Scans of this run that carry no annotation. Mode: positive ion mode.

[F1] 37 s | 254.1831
# mz	rel_int (%)
70.071	2
84.042	1
97.079	3
98.066	23
98.958	2
110.077	2
122.105	2
125.075	28
126.078	2
138.092	1
139.083	2
140.069	1
150.103	2
154.077	6
159.073	2
166.138	3
167.121	20
168.128	3
176.031	3
182.104	2
193.104	2
194.129	6
195.118	100
196.126	5
198.105	2
212.144	2
221.121	1
224.089	2
237.136	3

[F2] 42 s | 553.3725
# mz	rel_int (%)
70.058	8
125.082	10
136.048	7
147.079	26
169.140	10
183.156	18
194.097	5
199.183	7
211.145	17
216.990	4
227.102	14
229.159	27
230.158	7
244.136	100
245.127	12
259.120	8
266.113	7
292.210	4
293.115	4
294.193	5
297.002	5
309.141	11
310.218	10
311.218	5
325.168	6
326.181	8
329.204	7
333.194	5
343.217	5
353.100	6
423.217	5
438.240	5
440.088	4
440.252	9
459.240	4
493.940	6

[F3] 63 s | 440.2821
# mz	rel_int (%)
102.063	8
147.085	25
167.116	8
169.141	8
175.078	9
183.156	9
207.041	7
213.125	8
226.138	9
227.102	14
228.105	9
230.124	5
231.187	7
244.135	100
245.134	15
283.139	9
305.889	15
326.216	6
360.808	8
399.255	9

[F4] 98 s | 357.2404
# mz	rel_int (%)
70.066	8
86.101	26
120.085	4
130.052	22
131.054	6
147.083	47
148.079	11
167.098	7
183.155	5
184.149	8
185.171	5
198.159	6
204.062	6
226.155	7
227.103	27
241.098	4
243.171	4
244.132	100
245.138	4
275.109	5
286.075	6
312.129	5

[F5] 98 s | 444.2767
# mz	rel_int (%)
70.068	8
83.066	11
86.098	5
106.049	7
133.061	5
139.091	5
140.072	51
147.080	5
157.099	6
173.131	6
175.111	5
178.093	6
184.113	24
185.103	13
186.170	6
206.088	5
209.054	5
212.107	14
213.088	11
215.143	100
216.099	5
226.116	6
229.117	5
230.121	28
231.118	4
233.080	5
241.079	5
244.119	6
255.123	5
262.042	6
266.155	5
311.116	6
316.192	6
331.179	8
385.968	6
426.238	6

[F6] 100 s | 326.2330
# mz	rel_int (%)
70.069	6
116.077	22
120.064	9
125.075	8
146.027	6
172.046	5
180.072	7
183.155	25
185.102	6
190.034	7
206.106	6
213.131	100
214.133	9
229.155	6
254.086	7
254.157	8
256.061	6
283.075	5
283.150	7
284.180	6

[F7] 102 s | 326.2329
# mz	rel_int (%)
70.071	34
84.050	5
86.096	5
98.059	7
103.965	5
115.088	8
116.075	31
117.080	5
136.067	5
144.081	5
152.062	7
167.124	7
172.046	6
183.151	7
190.038	3
195.133	7
196.118	4
205.046	5
208.051	5
209.045	5
211.161	6
212.139	5
213.127	100
214.128	19
243.042	4
255.042	6
257.164	6
259.140	5
265.095	4
285.105	5
288.084	5
305.119	4
308.200	4

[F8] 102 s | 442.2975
# mz	rel_int (%)
70.069	11
87.057	5
131.054	7
140.070	5
141.143	6
151.049	5
152.148	7
157.102	5
169.134	6
184.112	12
185.098	5
185.168	13
186.100	7
194.127	5
203.107	6
207.215	11
211.151	5
212.117	5
213.093	23
214.126	8
216.099	5
226.127	5
227.105	5
230.119	100
231.120	15
232.127	5
234.103	6
244.137	11
245.081	7
253.985	5
273.125	5
330.199	6
342.108	5
346.152	5
352.095	5
398.121	5

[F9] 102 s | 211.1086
# mz	rel_int (%)
82.070	13
92.051	15
105.027	7
107.055	9
108.047	12
142.068	8
154.081	10
155.158	8
168.072	100
168.219	6
169.074	20
181.074	7
182.083	6
183.100	34
184.101	7
185.102	7
192.078	8
195.058	10
196.068	38
197.077	27

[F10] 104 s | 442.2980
# mz	rel_int (%)
70.070	5
86.101	9
125.074	3
130.049	6
133.039	4
142.106	7
147.080	6
151.088	5
155.127	4
169.140	5
170.070	5
173.134	7
183.121	5
184.114	3
185.084	7
185.172	14
186.178	6
197.021	5
198.132	6
199.075	5
203.106	3
213.095	17
214.099	10
215.144	7
226.120	6
230.117	100
231.118	12
233.128	5
244.134	35
249.121	6
258.105	6
275.257	6
309.129	5
331.120	6
420.193	4
440.221	3

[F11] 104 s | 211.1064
# mz	rel_int (%)
70.066	6
91.057	6
94.074	7
110.077	8
138.130	8
162.013	7
168.072	100
169.073	20
181.056	6
182.087	8
183.097	38
184.097	7
191.063	6
192.082	8
193.077	12
196.068	37
200.066	6

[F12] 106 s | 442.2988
# mz	rel_int (%)
70.070	8
86.098	6
99.066	2
120.085	2
125.075	2
127.122	2
128.108	2
129.033	2
133.064	4
147.079	6
153.062	2
166.128	2
169.138	4
173.130	3
180.063	2
185.102	3
185.168	10
187.128	3
188.018	2
194.124	2
197.131	3
208.125	2
211.142	3
212.108	8
213.092	15
214.159	4
227.103	7
229.165	3
230.118	100
231.119	17
233.070	3
244.134	22
315.132	2
332.671	2
338.944	2
438.178	2

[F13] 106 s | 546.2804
# mz	rel_int (%)
70.074	5
129.069	4
136.063	4
142.091	6
148.066	8
157.103	27
158.102	14
167.113	5
169.099	4
183.078	5
185.096	31
187.109	23
189.095	4
203.104	8
215.140	25
217.084	4
219.089	4
226.126	4
230.117	10
235.098	31
236.092	6
253.098	6
298.156	4
314.141	6
315.137	5
316.183	5
327.183	5
331.166	4
332.153	100
333.149	14
382.208	5
390.175	5
415.126	4
417.168	6
431.214	4
441.186	5

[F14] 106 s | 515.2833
# mz	rel_int (%)
124.079	3
127.094	3
129.104	7
139.091	4
141.110	4
148.059	4
152.077	3
155.086	17
157.086	3
169.097	8
170.103	3
173.093	6
185.093	4
186.126	19
187.113	4
188.132	5
197.129	3
203.116	3
205.083	4
214.119	4
215.135	3
216.099	3
229.127	3
232.098	3
234.152	3
255.124	3
278.163	3
284.126	14
301.146	4
302.141	100
303.138	11
313.127	4
326.181	3
333.148	3
401.193	4
411.174	3

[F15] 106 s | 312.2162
# mz	rel_int (%)
70.070	31
84.081	13
85.053	10
102.063	11
116.078	20
118.068	11
123.101	7
134.078	9
149.097	9
150.083	20
152.109	7
158.046	9
169.136	16
170.145	7
177.006	8
180.029	8
198.141	9
209.064	11
213.132	100
214.024	6
214.128	14
215.152	10
227.038	8
245.174	10
264.069	7
276.030	10
297.079	7

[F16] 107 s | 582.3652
# mz	rel_int (%)
84.082	17
129.108	87
166.054	6
169.132	8
187.084	7
191.090	6
212.107	25
215.144	100
216.144	16
222.109	7
223.022	7
223.095	7
235.103	7
239.151	9
240.132	33
244.097	7
254.158	8
257.164	11
305.164	8
306.000	6
307.120	6
311.207	7
325.226	10
326.075	6
343.244	31
344.243	14
351.167	24
352.181	9
353.195	6
367.156	6
368.198	16
447.231	11
465.246	14
466.253	13
483.265	9
564.313	13

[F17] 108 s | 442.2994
# mz	rel_int (%)
70.069	5
86.101	8
87.105	1
116.078	1
133.065	5
147.082	2
169.140	1
173.123	1
183.158	1
185.169	11
186.167	1
200.147	1
213.093	20
214.101	1
227.105	4
230.119	100
231.122	10
244.134	10

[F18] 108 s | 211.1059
# mz	rel_int (%)
70.066	4
89.043	2
91.039	2
95.041	2
105.047	1
110.074	1
114.051	2
119.075	1
126.834	2
131.068	2
140.055	1
141.052	2
144.066	2
154.073	1
155.084	2
166.071	4
167.198	2
168.074	100
169.078	11
170.075	2
181.088	3
182.090	6
183.096	56
184.098	8
192.078	2
193.077	1
196.069	34
197.071	10
198.070	5
209.097	1

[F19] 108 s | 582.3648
# mz	rel_int (%)
70.071	5
84.083	14
85.088	5
129.107	61
130.107	6
167.082	6
180.080	5
195.078	8
201.095	4
208.106	4
209.137	6
213.109	6
215.143	100
216.151	5
223.106	5
226.155	14
229.155	5
235.138	5
240.139	18
254.157	7
296.134	5
301.168	5
324.115	5
333.171	5
343.241	17
345.239	4
351.186	8
352.184	7
353.225	6
368.213	8
369.194	6
453.453	5
465.252	23
536.286	5
564.320	5
565.311	5

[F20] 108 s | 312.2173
# mz	rel_int (%)
70.070	19
71.073	4
72.081	6
98.066	5
116.076	18
126.046	4
151.128	5
157.054	4
169.141	23
175.086	5
176.980	4
182.079	4
197.134	5
210.069	5
212.159	2
213.127	100
214.131	12
215.071	2
227.143	3
229.146	3
230.146	4
238.129	3
240.110	3
270.142	3
286.053	3
289.123	3
304.062	5
305.142	3

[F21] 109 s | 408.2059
# mz	rel_int (%)
70.071	7
92.057	9
110.077	6
123.051	7
136.082	14
137.091	7
139.053	6
147.078	7
154.041	8
169.132	7
171.161	5
196.065	5
199.120	6
213.144	8
222.147	6
245.119	100
246.126	15
263.096	9
285.084	8
286.139	6
295.159	9
312.208	7
316.072	6
338.146	7
339.166	6
395.202	6

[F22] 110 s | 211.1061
# mz	rel_int (%)
72.043	2
77.039	2
98.078	2
105.068	1
111.083	2
129.048	1
138.138	1
140.055	3
141.067	2
142.046	2
149.986	1
155.063	1
157.078	1
162.102	1
165.062	2
168.072	100
169.077	9
181.078	5
182.086	6
183.096	25
184.101	2
185.067	2
192.068	1
193.072	4
194.088	2
195.075	2
196.067	36
197.077	11
205.083	2
209.073	2

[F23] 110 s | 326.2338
# mz	rel_int (%)
69.072	6
70.071	5
86.096	10
98.065	3
100.032	3
116.075	4
146.031	7
159.073	5
166.062	4
169.082	3
169.140	3
170.062	3
172.050	5
177.099	4
181.087	7
182.053	4
183.147	4
190.037	6
193.095	5
194.124	4
199.093	5
202.127	3
207.078	4
210.069	4
212.138	3
213.129	100
214.012	3
214.134	13
215.135	3
221.141	4
222.185	5
229.165	3
233.139	3
276.168	3
311.229	3
314.725	6

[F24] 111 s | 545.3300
# mz	rel_int (%)
84.050	7
119.089	10
139.083	5
140.070	9
153.100	9
171.118	5
173.076	5
176.997	7
185.096	6
186.092	10
195.081	10
197.128	7
199.114	17
202.120	7
203.103	8
212.107	6
213.091	7
215.144	100
216.136	6
224.105	7
230.120	74
231.124	5
243.102	6
244.137	5
245.077	8
272.162	5
285.162	8
286.150	7
296.127	5
297.137	10
298.172	8
308.097	5
314.136	8
316.194	25
331.168	13
408.220	7

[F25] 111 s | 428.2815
# mz	rel_int (%)
70.066	9
87.105	5
114.072	5
130.056	9
144.081	6
147.081	48
150.072	4
155.079	5
157.135	23
173.118	6
180.080	4
181.100	10
193.166	4
197.137	4
210.088	6
211.147	4
215.138	4
217.121	13
219.127	5
227.105	33
228.115	4
229.159	13
235.068	5
242.139	4
242.933	8
244.133	100
245.143	8
270.121	5
283.107	5
299.081	4
314.182	4
317.161	6
323.194	4
344.209	4
382.183	6

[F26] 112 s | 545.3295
# mz	rel_int (%)
119.086	22
120.088	6
153.107	8
165.107	4
169.143	6
181.101	14
185.099	8
195.082	18
197.138	4
199.098	4
202.123	8
213.096	17
215.145	88
216.146	12
217.148	4
230.117	100
231.121	5
232.099	4
238.086	4
244.126	5
250.119	4
251.124	6
252.099	5
253.097	4
264.145	4
265.303	5
285.168	4
287.150	6
296.130	8
298.183	6
313.151	4
314.142	8
316.189	23
331.164	33
332.163	4
421.123	4

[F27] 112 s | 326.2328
# mz	rel_int (%)
70.069	13
71.903	4
84.086	6
86.097	5
97.046	6
98.066	5
116.076	17
146.028	4
147.042	4
163.046	4
163.111	4
167.099	4
167.157	11
168.032	5
172.046	5
178.055	5
180.046	4
181.083	4
182.124	8
183.150	9
189.043	4
190.040	4
191.125	4
209.110	5
211.124	4
213.130	100
214.133	10
215.153	5
226.012	4
229.163	5
236.117	4
241.149	4
251.189	4
254.107	5
289.113	5
307.083	5

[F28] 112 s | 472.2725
# mz	rel_int (%)
70.072	8
83.066	14
84.045	9
102.060	5
118.082	12
147.081	6
180.117	40
181.103	100
182.105	18
183.117	35
191.089	8
199.115	8
207.107	7
208.113	84
209.095	33
211.105	5
226.127	8
227.106	20
229.125	59
230.126	11
237.913	6
244.138	7
245.144	6
247.134	10
248.117	6
260.117	6
309.142	5
337.158	11
338.143	5
344.184	13
355.161	22
356.157	7
357.173	6
384.717	5
454.227	45
455.237	8

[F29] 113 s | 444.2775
# mz	rel_int (%)
70.065	11
86.101	9
115.096	9
116.071	10
117.073	9
130.064	9
133.069	10
147.079	58
156.073	10
167.091	12
169.141	24
171.119	9
173.130	21
181.100	8
185.093	12
185.167	10
195.085	9
197.134	41
198.131	13
201.132	18
203.125	10
212.107	10
213.104	13
215.129	9
227.109	55
228.116	8
230.115	87
231.125	13
241.089	12
244.134	100
245.134	12
308.805	11
326.170	12
378.318	9
418.185	8
438.339	8

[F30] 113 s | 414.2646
# mz	rel_int (%)
70.067	14
72.087	4
83.014	3
86.103	7
101.074	3
112.086	3
115.102	2
116.076	3
130.052	11
131.062	3
141.113	3
143.121	16
144.074	2
147.079	33
148.095	2
171.149	3
172.155	2
193.140	2
199.076	4
213.128	35
214.127	13
227.106	21
228.105	3
229.169	6
231.100	3
244.134	100
245.141	11
254.107	3
256.133	3
268.166	3
270.321	5
280.112	3
281.886	3
283.121	2
294.197	3
315.042	3

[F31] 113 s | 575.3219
# mz	rel_int (%)
71.073	11
98.066	21
120.084	29
140.093	14
147.096	12
181.100	11
187.111	18
189.139	12
198.124	15
215.141	13
216.097	12
217.137	58
218.145	18
226.122	22
227.125	12
234.117	15
235.123	11
244.137	28
245.136	86
246.136	17
258.116	12
259.094	13
284.147	19
313.156	16
323.166	26
331.164	83
342.184	13
348.187	17
372.193	11
376.733	13
426.231	11
428.220	100
429.217	14
459.187	11
462.718	12
512.674	11

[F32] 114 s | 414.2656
# mz	rel_int (%)
70.069	6
84.045	1
86.099	7
87.107	1
102.057	2
112.046	1
115.102	2
116.079	2
130.056	15
141.105	1
143.121	13
147.081	38
148.078	2
153.070	1
156.081	1
170.054	1
184.132	1
196.172	1
203.107	1
213.127	16
214.131	2
215.144	2
226.123	2
227.108	10
228.107	2
231.090	1
244.135	100
245.139	13
282.936	2
286.172	2
316.129	2
337.092	1
346.081	1
352.310	2
353.280	1
364.157	2

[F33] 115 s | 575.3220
# mz	rel_int (%)
70.071	13
84.086	14
86.102	19
120.082	26
129.113	14
147.081	13
171.114	17
172.121	14
187.112	17
189.113	24
195.112	15
198.129	13
199.120	12
201.126	27
206.097	15
216.101	29
217.136	100
218.137	21
226.124	70
227.109	17
229.156	12
234.118	29
245.130	32
261.127	17
286.117	14
323.168	23
331.166	72
335.082	18
340.179	15
341.146	17
344.178	14
359.179	13
398.147	15
428.219	96
429.219	17
445.750	21

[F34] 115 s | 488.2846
# mz	rel_int (%)
70.069	10
86.061	10
102.057	9
116.041	9
120.087	41
129.093	10
142.091	9
155.087	14
166.062	10
167.119	10
171.078	15
181.100	17
182.047	19
195.108	15
197.134	12
213.122	10
215.144	9
217.137	75
218.149	14
225.131	9
226.126	17
227.143	13
229.160	43
230.152	10
240.110	9
244.134	100
245.135	27
252.089	9
256.174	9
261.125	9
263.075	9
301.700	11
304.146	10
341.188	78
342.192	34
437.952	10

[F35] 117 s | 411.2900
# mz	rel_int (%)
70.029	2
70.068	3
72.082	3
84.050	2
85.047	2
86.096	1
116.074	14
126.103	1
147.080	1
151.128	2
164.088	1
166.087	2
168.072	2
171.151	11
179.083	2
183.147	1
184.114	1
197.137	2
199.150	3
213.127	100
214.134	4
215.144	1
217.137	1
229.165	3
230.082	2
237.086	2
238.089	2
244.135	6
256.071	2
269.178	1
286.175	2
300.173	1
326.169	2
338.673	3
346.151	2
371.184	1

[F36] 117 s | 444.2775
# mz	rel_int (%)
70.071	5
71.073	4
84.050	3
88.041	4
121.107	3
129.991	4
130.063	4
141.097	3
147.082	28
149.089	3
154.085	3
157.070	4
173.130	13
174.142	3
184.157	3
186.117	3
189.077	4
196.074	3
198.132	5
201.119	6
203.115	3
215.145	5
227.109	9
228.099	3
231.106	8
232.088	3
235.118	4
237.126	3
244.134	100
245.138	7
246.133	3
253.111	3
286.150	3
310.143	3
359.766	4
361.052	3

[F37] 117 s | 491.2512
# mz	rel_int (%)
70.071	9
101.025	4
125.074	4
136.079	6
139.050	4
147.081	9
154.066	4
157.070	6
164.035	7
171.081	23
172.079	6
181.104	4
182.051	43
183.059	5
183.153	12
217.138	24
217.873	4
221.058	6
228.037	6
229.160	100
230.160	17
231.157	5
244.134	15
245.140	8
246.046	8
251.107	5
261.124	10
263.072	10
264.094	7
315.199	4
317.092	4
341.183	15
342.188	9
392.183	7
427.224	4
488.247	4

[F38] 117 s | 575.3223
# mz	rel_int (%)
70.068	11
106.055	16
116.081	11
120.081	23
126.060	20
147.080	10
161.105	8
163.094	8
187.107	10
188.074	9
191.133	13
193.104	8
199.119	9
209.146	14
212.116	8
216.103	17
217.139	49
218.143	9
226.131	18
227.111	9
234.112	19
240.104	9
242.099	8
244.121	20
245.135	38
246.140	21
306.111	10
331.163	37
332.167	15
334.883	10
338.157	9
341.176	11
360.143	11
428.216	100
429.214	28
438.177	11

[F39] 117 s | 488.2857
# mz	rel_int (%)
70.070	11
98.059	7
101.029	8
120.085	13
129.101	10
147.085	15
148.040	5
154.057	10
155.119	5
164.033	15
171.080	21
172.079	5
174.100	5
178.050	5
181.108	10
182.047	31
183.153	16
203.070	6
215.144	7
217.135	35
221.071	9
229.159	100
244.135	47
245.133	26
246.047	12
246.132	7
247.143	6
256.163	7
263.073	7
266.123	8
282.067	6
321.123	6
341.185	32
356.136	6
427.218	9
486.263	6

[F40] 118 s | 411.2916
# mz	rel_int (%)
70.070	7
72.082	2
116.074	11
136.077	1
147.079	1
171.152	12
172.157	1
197.128	2
213.128	100
214.133	6
215.137	1

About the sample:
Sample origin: Pseudomonas aeruginosa
Acquired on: microTOF LC
Preparation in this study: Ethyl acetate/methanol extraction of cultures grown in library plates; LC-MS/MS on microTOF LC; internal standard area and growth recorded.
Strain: PA14
Extract: ethyl acetate/methanol
Genotype: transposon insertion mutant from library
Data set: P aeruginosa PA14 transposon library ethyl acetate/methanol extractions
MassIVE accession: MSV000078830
